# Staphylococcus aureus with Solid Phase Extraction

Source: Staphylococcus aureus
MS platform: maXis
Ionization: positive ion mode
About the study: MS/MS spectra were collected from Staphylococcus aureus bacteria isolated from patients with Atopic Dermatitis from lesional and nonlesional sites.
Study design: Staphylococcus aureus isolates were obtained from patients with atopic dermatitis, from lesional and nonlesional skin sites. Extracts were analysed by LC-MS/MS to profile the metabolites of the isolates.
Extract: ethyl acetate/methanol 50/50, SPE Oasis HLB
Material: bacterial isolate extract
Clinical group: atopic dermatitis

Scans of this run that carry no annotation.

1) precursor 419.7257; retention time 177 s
(155.0820; 4),
(183.1512; 9),
(188.1257; 3),
(213.0900; 5),
(214.0906; 5),
(217.1351; 9),
(230.1113; 100),
(231.1130; 15),
(245.1280; 8),
(246.1271; 5),
(252.0975; 2),
(252.1318; 7),
(321.1394; 3),
(337.2239; 7),
(354.2073; 2),
(365.2147; 14),
(366.2179; 6),
(399.2018; 4)

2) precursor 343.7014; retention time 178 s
(120.0828; 3),
(155.0787; 2),
(157.1068; 2),
(169.1100; 3),
(197.1028; 4),
(214.1279; 13),
(229.1525; 100),
(230.1571; 12),
(278.1519; 4),
(311.1853; 5)

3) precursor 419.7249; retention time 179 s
(133.0594; 3),
(155.0797; 8),
(183.1495; 8),
(184.1513; 3),
(211.1417; 3),
(213.0843; 9),
(217.1325; 7),
(230.1107; 100),
(231.1128; 9),
(240.1601; 2),
(245.1231; 9),
(246.1312; 4),
(251.1548; 3),
(252.1291; 7),
(284.1410; 3),
(337.2174; 11),
(338.2240; 3),
(365.2144; 16),
(366.2241; 7),
(399.1926; 5)

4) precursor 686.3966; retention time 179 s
(88.1087; 10),
(120.0773; 18),
(197.1040; 11),
(204.0911; 10),
(205.1188; 13),
(216.0991; 22),
(226.1045; 11),
(249.1164; 10),
(252.1315; 14),
(266.1251; 18),
(269.0769; 13),
(269.1049; 19),
(281.1508; 10),
(295.1773; 10),
(331.1587; 22),
(341.1914; 13),
(363.1848; 21),
(383.1769; 12),
(395.1887; 11),
(397.1642; 13),
(413.2279; 11),
(428.2145; 33),
(429.2317; 11),
(430.2346; 12),
(446.2466; 12),
(534.2676; 11),
(627.2465; 15),
(686.3865; 100)

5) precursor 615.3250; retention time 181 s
(150.0559; 21),
(173.1263; 76),
(174.1300; 26),
(183.1465; 43),
(195.1182; 24),
(201.1230; 42),
(219.1432; 21),
(226.1161; 78),
(230.1119; 20),
(244.1266; 51),
(248.1258; 44),
(249.1249; 29),
(273.1463; 27),
(316.1855; 29),
(334.1465; 21),
(340.1595; 46),
(341.1830; 90),
(425.2473; 42),
(453.2426; 31),
(473.2402; 20),
(474.2072; 28),
(515.2842; 29),
(516.3098; 20),
(529.3138; 21),
(544.2721; 27),
(555.3184; 62),
(556.3018; 34),
(577.2983; 100)

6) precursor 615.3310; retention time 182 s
(101.0728; 15),
(136.0835; 15),
(147.0735; 27),
(173.1270; 74),
(198.0899; 14),
(201.1276; 20),
(226.1112; 43),
(244.1271; 73),
(245.1376; 34),
(248.1209; 61),
(270.1063; 15),
(314.1713; 17),
(340.1548; 17),
(341.1794; 100),
(363.1667; 16),
(386.1606; 14),
(390.1754; 14),
(425.2510; 19),
(454.2637; 17),
(483.7838; 17),
(489.2724; 19),
(500.2587; 14),
(515.2590; 18),
(515.7760; 26),
(555.3130; 65),
(556.3147; 27),
(577.2939; 98),
(578.3117; 17)

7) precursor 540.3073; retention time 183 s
(126.0515; 5),
(155.1200; 5),
(171.1134; 4),
(173.1277; 3),
(183.1136; 2),
(183.1493; 8),
(200.1376; 45),
(201.1368; 5),
(211.1443; 6),
(215.1379; 100),
(216.1387; 15),
(228.1333; 32),
(229.1370; 2),
(230.1365; 2),
(268.1638; 3),
(294.1800; 4),
(308.1966; 14),
(312.1955; 3),
(316.1894; 13),
(317.1864; 4),
(325.1776; 4),
(391.2326; 5),
(392.2569; 4),
(409.2479; 5),
(426.2673; 3),
(527.2729; 3),
(537.2952; 6),
(538.3121; 2)

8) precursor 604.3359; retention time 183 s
(130.0385; 6),
(147.0556; 5),
(147.0776; 7),
(173.1250; 7),
(198.1257; 9),
(226.1177; 29),
(227.1209; 5),
(243.1024; 10),
(243.1411; 6),
(248.1209; 31),
(249.1177; 5),
(250.1251; 8),
(280.1616; 5),
(305.1230; 5),
(308.1914; 13),
(340.1620; 38),
(341.1340; 6),
(341.1639; 8),
(425.2536; 6),
(440.2482; 8),
(453.2407; 10),
(454.2415; 5),
(458.2529; 10),
(537.3080; 7),
(540.2712; 8),
(555.3130; 100),
(556.3124; 37),
(557.3167; 15)

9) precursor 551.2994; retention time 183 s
(110.0931; 11),
(116.0691; 10),
(142.1026; 11),
(155.1143; 18),
(183.1115; 12),
(183.1420; 9),
(200.1367; 100),
(201.1432; 12),
(215.1357; 43),
(222.1209; 21),
(228.0844; 11),
(228.1322; 56),
(228.1790; 10),
(229.1299; 26),
(229.1563; 22),
(250.1126; 24),
(251.1590; 9),
(270.0975; 11),
(323.1372; 10),
(326.2004; 22),
(390.2045; 13),
(391.2205; 10),
(405.1857; 10),
(434.2418; 16),
(437.7415; 21),
(438.2310; 12),
(448.2188; 10),
(541.3279; 9)

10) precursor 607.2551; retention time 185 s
(86.1009; 5),
(130.0471; 9),
(147.0750; 14),
(173.1248; 6),
(174.1372; 8),
(185.1684; 5),
(187.1349; 4),
(195.1160; 6),
(201.1206; 6),
(211.1520; 5),
(226.1216; 20),
(227.1241; 4),
(228.9173; 5),
(231.0929; 5),
(231.1108; 5),
(243.1063; 6),
(248.1205; 16),
(267.1531; 4),
(315.9449; 4),
(340.1610; 20),
(398.2393; 4),
(404.1675; 5),
(453.2415; 9),
(458.2545; 4),
(523.2592; 7),
(555.3120; 59),
(556.3226; 17),
(607.2560; 100)

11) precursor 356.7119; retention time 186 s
(86.0985; 6),
(127.0889; 6),
(159.0650; 6),
(181.0955; 19),
(183.1212; 15),
(183.1434; 5),
(197.0971; 6),
(198.1003; 5),
(198.1285; 5),
(202.1082; 5),
(204.0480; 8),
(216.1308; 7),
(223.1183; 6),
(229.1548; 100),
(230.1541; 15),
(240.1437; 37),
(241.1720; 5),
(243.1379; 7),
(249.1267; 4),
(274.1686; 4),
(292.1745; 4),
(309.1218; 5),
(317.2530; 4),
(320.1661; 4),
(321.2229; 6),
(337.1888; 4),
(337.2186; 10),
(356.7145; 6)

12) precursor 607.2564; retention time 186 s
(166.0846; 13),
(181.0657; 11),
(226.1225; 20),
(230.1109; 15),
(236.1346; 15),
(243.1070; 11),
(247.1232; 10),
(248.1251; 16),
(249.1217; 10),
(275.0421; 11),
(280.1609; 11),
(296.1652; 12),
(312.1390; 11),
(312.2125; 14),
(340.1554; 13),
(341.1579; 16),
(365.2706; 13),
(425.2512; 18),
(426.2720; 12),
(438.2829; 12),
(452.1133; 14),
(480.3104; 11),
(506.2661; 10),
(537.2766; 13),
(555.3127; 90),
(556.3140; 23),
(602.1557; 12),
(607.2513; 100)

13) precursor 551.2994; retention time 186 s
(86.0574; 25),
(116.0707; 23),
(130.0497; 18),
(173.1273; 36),
(183.1497; 33),
(197.1293; 29),
(200.0786; 18),
(200.1407; 69),
(215.1419; 58),
(228.1394; 100),
(229.1678; 20),
(232.0562; 18),
(244.0720; 20),
(250.1212; 30),
(263.1381; 19),
(297.1314; 36),
(299.9298; 26),
(308.1916; 21),
(316.1989; 24),
(326.2052; 93),
(339.1932; 19),
(363.1480; 18),
(373.1057; 19),
(451.2266; 28),
(491.2691; 21),
(492.2580; 23),
(507.9730; 33),
(509.5002; 21)

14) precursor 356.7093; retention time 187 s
(120.0774; 3),
(123.1181; 2),
(183.1223; 3),
(183.1510; 2),
(197.1031; 2),
(198.1171; 2),
(217.1339; 3),
(223.0734; 2),
(229.1521; 100),
(230.1160; 2),
(230.1563; 17),
(231.1613; 4),
(240.1471; 9),
(241.1521; 3),
(291.1649; 4),
(320.1739; 2),
(337.1995; 2)

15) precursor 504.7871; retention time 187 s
(124.1135; 7),
(185.1013; 9),
(198.1238; 8),
(211.1513; 7),
(212.1049; 8),
(213.0819; 6),
(215.1387; 11),
(223.1891; 11),
(226.1201; 20),
(230.1104; 100),
(231.1165; 22),
(243.1331; 8),
(245.1280; 9),
(272.1635; 8),
(284.1653; 7),
(294.1573; 6),
(326.1104; 7),
(326.1850; 8),
(329.1857; 7),
(333.1672; 7),
(339.1962; 9),
(376.1790; 7),
(376.2130; 7),
(410.2856; 8),
(413.1551; 6),
(423.2290; 7),
(468.2432; 18),
(503.2858; 15)

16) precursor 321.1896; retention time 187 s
(116.0707; 100),
(117.0754; 12),
(175.0555; 18),
(176.1313; 15),
(184.1462; 20),
(185.0719; 18),
(217.1386; 36),
(223.0804; 13),
(234.1392; 28),
(237.1668; 15),
(254.1949; 11),
(265.1764; 21),
(279.0802; 11),
(279.2286; 10),
(282.1978; 35),
(283.2007; 32),
(297.9850; 17)

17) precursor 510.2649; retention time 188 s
(104.0524; 100),
(110.0660; 21),
(166.0828; 82),
(171.0760; 21),
(183.1349; 18),
(223.1303; 25),
(229.1575; 15),
(235.1170; 75),
(237.1191; 22),
(245.1283; 16),
(253.1441; 15),
(265.1246; 20),
(266.1279; 49),
(272.0839; 15),
(297.1183; 36),
(298.1389; 16),
(300.1617; 21),
(308.1438; 15),
(308.1978; 38),
(311.1595; 15),
(323.2074; 17),
(363.1708; 31),
(364.1906; 20),
(472.2285; 17),
(482.2107; 16),
(483.1951; 23),
(489.7350; 20),
(500.2676; 18)

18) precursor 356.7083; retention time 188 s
(152.0993; 2),
(156.1698; 3),
(168.1217; 3),
(183.1210; 5),
(195.1300; 4),
(198.1055; 2),
(199.1811; 3),
(207.1212; 3),
(217.1360; 6),
(223.1209; 4),
(229.0795; 3),
(229.1529; 100),
(230.1593; 13),
(231.1637; 3),
(240.1446; 20),
(252.2402; 2),
(277.1331; 4),
(296.1732; 2),
(300.1036; 2),
(300.1800; 5),
(302.1768; 2),
(317.0479; 3),
(322.1946; 4),
(333.0952; 3),
(336.2035; 3),
(337.1956; 4),
(338.1903; 3),
(355.0995; 3)

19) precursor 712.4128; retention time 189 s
(171.1272; 5),
(183.1176; 4),
(199.1039; 4),
(200.1439; 8),
(212.1036; 5),
(215.1292; 4),
(226.1179; 4),
(227.1020; 4),
(229.1542; 15),
(241.0945; 4),
(260.1321; 4),
(267.0727; 4),
(285.1692; 5),
(292.1745; 4),
(295.1440; 3),
(296.1488; 4),
(297.1385; 7),
(314.1735; 4),
(341.2004; 4),
(363.1711; 4),
(397.2210; 4),
(428.2045; 4),
(439.2285; 5),
(455.1667; 4),
(468.2376; 4),
(484.2764; 5),
(535.2207; 3),
(712.4151; 100)

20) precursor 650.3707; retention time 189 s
(120.0805; 28),
(155.0871; 9),
(199.0648; 8),
(207.1201; 9),
(213.0831; 8),
(226.1189; 25),
(230.1117; 100),
(231.1134; 13),
(235.1169; 23),
(248.1152; 11),
(266.1237; 14),
(278.1441; 17),
(280.1537; 10),
(295.1784; 10),
(314.1239; 11),
(315.1501; 9),
(323.1734; 15),
(324.1717; 11),
(329.1787; 9),
(331.1602; 16),
(363.1726; 15),
(395.2300; 8),
(397.7070; 8),
(428.1674; 9),
(428.2133; 42),
(468.2418; 13),
(517.2388; 8),
(645.3588; 16)

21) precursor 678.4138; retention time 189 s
(120.0820; 19),
(169.1378; 20),
(198.1252; 37),
(205.1160; 100),
(207.1244; 18),
(211.1896; 18),
(212.1395; 23),
(226.1050; 23),
(235.1124; 41),
(239.1776; 31),
(244.1375; 41),
(245.1126; 16),
(249.0981; 24),
(252.1381; 23),
(266.1217; 26),
(280.1570; 19),
(296.1591; 40),
(305.1560; 17),
(307.1895; 25),
(323.1669; 22),
(395.2217; 25),
(430.2201; 23),
(527.2869; 41),
(545.2935; 19),
(611.9738; 17),
(628.2900; 26),
(674.3495; 25),
(678.4131; 16)

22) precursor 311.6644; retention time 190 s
(116.0692; 100),
(120.0816; 9),
(136.0590; 11),
(136.0761; 30),
(153.0892; 8),
(217.1304; 22),
(235.1412; 6),
(235.8347; 4),
(236.1500; 7),
(244.0909; 7),
(245.1250; 13),
(247.0104; 8),
(247.1063; 10),
(248.8883; 9),
(263.1249; 15),
(264.1352; 7),
(293.1510; 9)

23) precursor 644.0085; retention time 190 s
(118.0937; 16),
(120.0803; 17),
(195.1168; 16),
(207.1231; 16),
(209.1073; 30),
(212.1393; 19),
(226.1180; 32),
(234.1032; 17),
(235.1169; 19),
(266.1190; 29),
(270.1068; 16),
(296.1547; 22),
(323.1689; 21),
(331.1664; 50),
(349.2117; 18),
(400.1882; 23),
(410.2183; 23),
(428.2062; 89),
(429.2181; 26),
(468.7107; 16),
(472.2425; 19),
(501.2409; 34),
(507.2422; 16),
(514.7387; 17),
(575.2791; 31),
(628.2835; 22),
(641.3326; 16),
(644.0004; 100)

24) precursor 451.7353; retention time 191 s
(120.0824; 15),
(154.1386; 24),
(154.1567; 32),
(172.9516; 19),
(195.1497; 82),
(211.1527; 21),
(211.1768; 52),
(215.1393; 100),
(217.1373; 18),
(221.0884; 18),
(229.1574; 35),
(235.1169; 21),
(239.1833; 33),
(245.1204; 16),
(255.1304; 23),
(263.1436; 16),
(272.1699; 16),
(294.2124; 18),
(297.1681; 18),
(312.1617; 19),
(332.1666; 17),
(335.2102; 26),
(340.2323; 34),
(349.1095; 16),
(395.2238; 21),
(397.2241; 23),
(423.2120; 23),
(440.2454; 29)

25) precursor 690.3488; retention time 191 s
(120.0811; 26),
(166.1305; 20),
(185.1161; 20),
(212.1370; 28),
(217.0855; 25),
(226.1161; 47),
(229.1502; 31),
(235.1151; 42),
(245.1217; 34),
(249.0949; 21),
(269.1066; 38),
(270.1012; 22),
(298.1734; 26),
(314.1367; 19),
(323.1604; 49),
(331.1653; 65),
(344.1838; 37),
(360.1879; 31),
(362.1832; 24),
(380.1695; 28),
(397.1707; 22),
(428.2129; 100),
(429.2201; 26),
(471.2347; 20),
(485.2488; 21),
(605.3688; 19),
(673.3407; 19),
(688.3813; 27)

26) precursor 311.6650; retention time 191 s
(103.0498; 12),
(116.0699; 100),
(116.9394; 5),
(120.0825; 53),
(167.1049; 11),
(173.1320; 15),
(217.1302; 57),
(218.1395; 12),
(219.1163; 9),
(235.1408; 61),
(236.1412; 7),
(245.1252; 29),
(249.1260; 9),
(261.1282; 8),
(262.1270; 8),
(263.1343; 15),
(264.1437; 13),
(279.0915; 9)

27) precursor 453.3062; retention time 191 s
(154.0636; 7),
(154.1301; 5),
(154.1556; 10),
(155.1157; 5),
(179.1194; 4),
(195.1491; 9),
(207.1189; 5),
(211.1389; 4),
(211.1796; 28),
(215.0828; 4),
(215.1384; 45),
(223.1456; 5),
(229.1115; 3),
(235.1096; 4),
(239.1740; 21),
(241.1581; 6),
(246.0135; 3),
(266.1263; 3),
(273.0442; 4),
(283.2008; 3),
(332.2184; 4),
(340.2280; 24),
(341.2206; 5),
(354.2271; 4),
(356.8845; 4),
(393.1148; 4),
(436.3004; 3),
(453.3060; 100)

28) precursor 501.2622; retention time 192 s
(116.0691; 2),
(166.0631; 3),
(167.1545; 3),
(173.1068; 3),
(173.1285; 2),
(211.0847; 4),
(213.0870; 9),
(215.0789; 4),
(217.1327; 3),
(225.0970; 3),
(230.0513; 4),
(230.1117; 100),
(231.1134; 12),
(233.1279; 6),
(244.1304; 3),
(245.1273; 4),
(251.1375; 3),
(279.1311; 3),
(300.1537; 3),
(337.2319; 5),
(338.2205; 3),
(340.1603; 3),
(365.2463; 3),
(371.1979; 3),
(392.2307; 3),
(454.2532; 3),
(470.2525; 3),
(501.2594; 3)

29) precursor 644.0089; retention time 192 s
(104.0502; 23),
(116.0728; 33),
(120.0888; 25),
(129.0671; 27),
(155.0754; 36),
(167.0116; 27),
(181.0927; 38),
(200.1389; 23),
(235.1113; 41),
(252.1337; 24),
(266.1143; 36),
(276.1696; 30),
(323.1707; 100),
(327.2107; 27),
(331.1695; 24),
(335.1757; 37),
(337.1744; 29),
(380.1705; 28),
(400.2079; 32),
(413.9848; 25),
(428.2146; 46),
(472.2544; 50),
(501.2495; 26),
(531.3025; 65),
(547.2470; 26),
(575.2559; 27),
(595.3011; 31),
(644.0105; 99)

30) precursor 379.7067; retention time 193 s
(116.0699; 21),
(118.0839; 76),
(143.1128; 20),
(159.0635; 21),
(169.1286; 14),
(172.1130; 20),
(173.0759; 19),
(173.1279; 19),
(183.1113; 20),
(197.1241; 16),
(217.1009; 19),
(217.1379; 24),
(227.1037; 100),
(229.1193; 26),
(229.1575; 25),
(241.1670; 25),
(245.1116; 34),
(257.1427; 32),
(268.1820; 25),
(269.1660; 20),
(277.1539; 20),
(310.1411; 21),
(326.1784; 19),
(344.1789; 19),
(345.1974; 19),
(370.2373; 18),
(376.2283; 15),
(377.6886; 38)

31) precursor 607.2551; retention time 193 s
(129.1033; 3),
(147.0804; 4),
(166.0646; 5),
(183.1476; 4),
(197.0813; 2),
(212.1003; 2),
(229.1636; 4),
(230.1147; 2),
(236.1284; 2),
(240.1642; 3),
(245.1277; 3),
(266.1394; 2),
(292.1092; 3),
(326.2060; 4),
(344.1556; 2),
(373.1322; 2),
(391.2236; 2),
(403.1494; 5),
(411.1778; 2),
(417.1647; 10),
(474.2104; 2),
(507.2484; 3),
(531.2693; 2),
(568.2335; 3),
(568.2609; 2),
(574.2933; 2),
(604.3348; 3),
(607.2558; 100)

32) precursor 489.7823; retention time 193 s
(86.0980; 3),
(116.0717; 3),
(173.1273; 27),
(183.1426; 4),
(192.0858; 3),
(201.0909; 4),
(201.1212; 17),
(210.0606; 4),
(226.1197; 7),
(227.1226; 3),
(228.1178; 3),
(229.1514; 29),
(230.1610; 8),
(243.1061; 6),
(244.1293; 4),
(312.1715; 5),
(323.1349; 9),
(326.1497; 6),
(326.2058; 100),
(327.2090; 16),
(328.2208; 3),
(332.1928; 4),
(340.1554; 19),
(341.1454; 6),
(392.1964; 3),
(425.2453; 5),
(441.2940; 3),
(453.2373; 20)

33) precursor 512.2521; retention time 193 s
(104.0392; 31),
(120.0720; 27),
(137.0736; 32),
(143.0809; 32),
(166.0827; 41),
(167.0844; 29),
(173.1308; 65),
(184.9421; 29),
(201.1252; 35),
(217.1042; 32),
(217.1314; 52),
(224.0349; 29),
(229.1505; 49),
(230.1093; 100),
(233.1257; 61),
(235.1252; 30),
(245.1244; 56),
(252.0983; 36),
(256.1393; 64),
(266.1235; 34),
(281.0368; 27),
(294.1370; 27),
(335.1716; 27),
(359.2079; 33),
(387.1949; 36),
(404.1755; 27),
(453.2501; 27),
(502.2241; 30)

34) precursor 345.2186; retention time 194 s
(110.0697; 26),
(111.0766; 4),
(116.0690; 23),
(138.0652; 5),
(178.1300; 16),
(184.1574; 5),
(188.0602; 3),
(211.1423; 3),
(221.1006; 3),
(223.1550; 32),
(224.1625; 6),
(229.1521; 100),
(230.1565; 27),
(243.0773; 4),
(245.1196; 3),
(251.1478; 63),
(252.1196; 4),
(252.1465; 10),
(254.1460; 4),
(261.0983; 4),
(278.1143; 3),
(301.2688; 7),
(308.0838; 3),
(318.1283; 3),
(319.2044; 4),
(324.2404; 4),
(329.0707; 4),
(336.1498; 4)

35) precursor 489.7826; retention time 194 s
(86.0980; 3),
(91.0586; 3),
(116.0707; 3),
(145.9166; 3),
(173.1265; 34),
(174.1268; 4),
(200.1435; 3),
(201.1219; 9),
(213.1186; 3),
(226.1174; 18),
(229.1522; 58),
(230.1159; 3),
(230.1559; 4),
(309.1395; 3),
(312.1679; 5),
(323.1414; 4),
(326.2039; 100),
(327.2121; 21),
(328.2082; 8),
(340.1610; 25),
(356.2000; 3),
(425.2438; 4),
(426.2518; 4),
(436.2177; 3),
(439.2840; 7),
(453.2448; 10),
(454.2444; 6),
(455.2460; 3)

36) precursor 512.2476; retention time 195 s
(116.0794; 22),
(141.0569; 22),
(166.0724; 28),
(173.1244; 94),
(174.1275; 28),
(199.1421; 27),
(201.1219; 46),
(217.1340; 32),
(226.0583; 22),
(226.1120; 52),
(229.1599; 28),
(230.1119; 100),
(231.1159; 24),
(235.1010; 45),
(253.1072; 23),
(261.1178; 38),
(267.1292; 47),
(280.1998; 29),
(297.1314; 30),
(317.1558; 27),
(327.0067; 26),
(340.1557; 28),
(341.2047; 24),
(372.0992; 23),
(374.2156; 26),
(382.1942; 28),
(409.2323; 27),
(453.2495; 23)

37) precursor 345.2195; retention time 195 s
(110.0703; 20),
(116.0737; 3),
(138.0661; 2),
(147.0706; 2),
(178.1326; 9),
(183.1503; 2),
(206.1331; 2),
(211.1423; 4),
(223.1545; 29),
(224.1530; 2),
(229.1530; 100),
(230.1548; 20),
(251.1489; 60),
(252.1519; 7),
(253.1580; 2),
(279.6947; 2),
(302.2003; 2),
(330.1849; 3)

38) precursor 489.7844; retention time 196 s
(104.0586; 4),
(115.0881; 4),
(170.0548; 4),
(173.1303; 19),
(181.1196; 4),
(199.1414; 4),
(201.1204; 9),
(225.0936; 5),
(226.0807; 4),
(226.1161; 26),
(229.1538; 65),
(230.1125; 4),
(230.1641; 8),
(242.1199; 4),
(243.1023; 5),
(283.1729; 4),
(295.1410; 4),
(326.2062; 100),
(327.2049; 24),
(340.1606; 22),
(341.1230; 5),
(341.1610; 8),
(425.2122; 4),
(425.2564; 11),
(436.2171; 6),
(437.2107; 5),
(453.2452; 30),
(454.2443; 5)

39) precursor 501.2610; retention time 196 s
(116.0718; 10),
(133.0591; 6),
(136.0770; 9),
(173.1254; 37),
(174.1330; 7),
(183.1498; 15),
(185.0843; 9),
(198.1277; 6),
(201.1189; 20),
(212.0983; 13),
(213.0827; 9),
(215.1437; 16),
(230.1110; 100),
(231.1060; 9),
(245.1259; 11),
(251.1505; 6),
(261.1263; 9),
(262.1276; 6),
(268.1646; 8),
(277.1216; 6),
(316.1844; 11),
(326.2124; 8),
(334.1472; 8),
(337.2135; 17),
(359.1271; 7),
(365.2288; 7),
(371.1466; 7),
(387.6966; 8)

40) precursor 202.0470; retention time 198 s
(87.0253; 14),
(100.0851; 9),
(165.1261; 8),
(184.1038; 9),
(184.1264; 10),
(202.0461; 100)

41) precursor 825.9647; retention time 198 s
(178.1361; 10),
(195.1069; 7),
(215.1359; 13),
(229.1605; 7),
(263.8771; 12),
(263.9084; 10),
(265.9039; 13),
(286.1394; 7),
(321.0505; 7),
(321.9278; 9),
(325.0817; 9),
(335.9048; 9),
(337.9051; 11),
(342.2724; 8),
(352.8640; 8),
(357.8991; 7),
(358.8836; 10),
(359.0665; 7),
(375.1354; 9),
(447.9229; 8),
(519.9384; 9),
(545.1853; 8),
(581.9168; 15),
(627.3028; 9),
(693.9445; 14),
(711.9603; 12),
(822.3992; 10),
(825.9650; 100)

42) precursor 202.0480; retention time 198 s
(87.0297; 10),
(134.1028; 8),
(155.9679; 11),
(202.0486; 100)

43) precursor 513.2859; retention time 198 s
(101.0717; 4),
(102.0510; 2),
(129.0704; 2),
(171.1481; 14),
(173.1276; 7),
(195.1078; 6),
(199.0772; 2),
(199.1443; 24),
(201.1229; 2),
(217.1249; 5),
(218.1324; 3),
(227.1043; 3),
(245.1105; 100),
(246.1129; 16),
(296.2003; 3),
(342.1802; 11),
(356.1562; 3),
(359.2047; 3),
(373.1703; 3),
(374.1642; 3),
(391.1908; 2),
(414.7123; 2),
(427.2681; 2),
(453.1887; 2),
(454.2454; 2),
(455.2648; 10),
(456.2618; 5),
(472.2849; 4)

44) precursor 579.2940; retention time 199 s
(159.0945; 6),
(167.0530; 8),
(167.0769; 8),
(169.0947; 6),
(183.1503; 12),
(185.0942; 7),
(198.1243; 5),
(207.1142; 7),
(212.0951; 16),
(215.1229; 7),
(229.1521; 100),
(230.1541; 5),
(238.1190; 10),
(256.1319; 6),
(263.1409; 6),
(270.1183; 5),
(283.1372; 9),
(287.1332; 9),
(288.1593; 6),
(304.1623; 6),
(309.1368; 6),
(314.1495; 5),
(326.2048; 7),
(350.1383; 5),
(419.1763; 7),
(440.2504; 24),
(452.2566; 6),
(534.2199; 8)

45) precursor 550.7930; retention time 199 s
(115.9584; 3),
(116.0705; 11),
(136.0759; 6),
(183.1481; 4),
(211.1055; 3),
(211.1451; 3),
(217.1318; 13),
(218.1369; 3),
(229.1529; 4),
(230.1128; 100),
(231.1141; 17),
(235.1434; 10),
(245.1242; 8),
(246.1294; 5),
(252.1298; 6),
(254.1495; 3),
(263.1393; 15),
(264.1402; 5),
(337.2200; 9),
(338.2234; 5),
(360.1855; 4),
(365.2195; 10),
(419.7075; 3),
(440.2529; 3),
(464.2737; 3),
(471.2416; 4),
(489.2803; 3),
(507.2496; 7)

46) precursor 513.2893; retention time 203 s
(116.0745; 4),
(120.0841; 7),
(155.0768; 4),
(164.1105; 6),
(168.1208; 4),
(171.1485; 31),
(199.1475; 30),
(208.1018; 5),
(242.1246; 4),
(245.1136; 100),
(246.1143; 10),
(256.0955; 5),
(257.1179; 4),
(284.1254; 4),
(287.1443; 5),
(298.0305; 5),
(342.1797; 13),
(355.1635; 5),
(356.1460; 6),
(358.2022; 6),
(390.2230; 5),
(400.2093; 4),
(405.2219; 6),
(427.2230; 5),
(427.2532; 4),
(453.2216; 4),
(455.2638; 14),
(496.3085; 4)

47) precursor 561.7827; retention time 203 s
(136.0715; 24),
(182.0914; 13),
(199.1434; 23),
(216.9560; 12),
(217.1334; 36),
(218.1350; 11),
(230.1149; 39),
(235.1412; 78),
(236.1498; 31),
(240.1682; 12),
(244.0917; 11),
(245.1310; 24),
(263.1374; 100),
(264.1373; 26),
(297.1302; 15),
(305.1510; 13),
(327.2177; 12),
(336.1097; 16),
(348.1406; 11),
(360.1922; 12),
(405.1939; 15),
(422.2237; 16),
(430.7167; 12),
(439.1934; 14),
(462.2693; 12),
(468.2480; 13),
(511.2909; 11),
(525.2745; 15)

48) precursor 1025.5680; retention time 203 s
(217.1349; 30),
(243.1406; 44),
(245.1210; 48),
(328.2110; 33),
(342.1827; 69),
(344.1688; 37),
(356.1661; 30),
(358.1878; 61),
(375.2464; 30),
(429.2126; 38),
(440.2776; 31),
(455.2524; 69),
(456.2654; 41),
(458.2808; 41),
(554.3426; 41),
(583.3271; 83),
(584.2937; 34),
(584.3372; 42),
(616.2916; 36),
(682.4073; 54),
(781.4555; 55),
(810.4564; 30),
(827.4246; 100),
(827.4777; 51),
(828.4113; 42),
(828.4461; 55),
(935.8081; 41),
(981.3601; 32)

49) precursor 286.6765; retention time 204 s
(86.0926; 37),
(98.0632; 29),
(112.1203; 24),
(120.0812; 26),
(121.0832; 70),
(132.0616; 26),
(132.0789; 25),
(132.1012; 100),
(151.1048; 17),
(167.0674; 20),
(169.1184; 25),
(197.1303; 80),
(198.1346; 32),
(217.1339; 32),
(224.1459; 19),
(227.1668; 32),
(245.1167; 25),
(281.0735; 8),
(285.1254; 33)

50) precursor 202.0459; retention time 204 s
(105.0361; 11),
(143.9972; 11),
(160.9634; 5),
(202.0458; 100)

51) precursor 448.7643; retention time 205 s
(116.0692; 100),
(118.0704; 29),
(129.0598; 27),
(171.1455; 37),
(182.1212; 23),
(189.1256; 20),
(195.1131; 15),
(199.0581; 16),
(199.1422; 50),
(200.1451; 28),
(214.1603; 22),
(217.1373; 33),
(226.1140; 22),
(227.0934; 22),
(233.1531; 14),
(244.1238; 23),
(245.1367; 14),
(259.1194; 20),
(306.1428; 14),
(330.2115; 26),
(357.2130; 18),
(360.2124; 22),
(388.2146; 23),
(410.1961; 18),
(414.1399; 18),
(426.3165; 17),
(427.2697; 14),
(431.2074; 15)
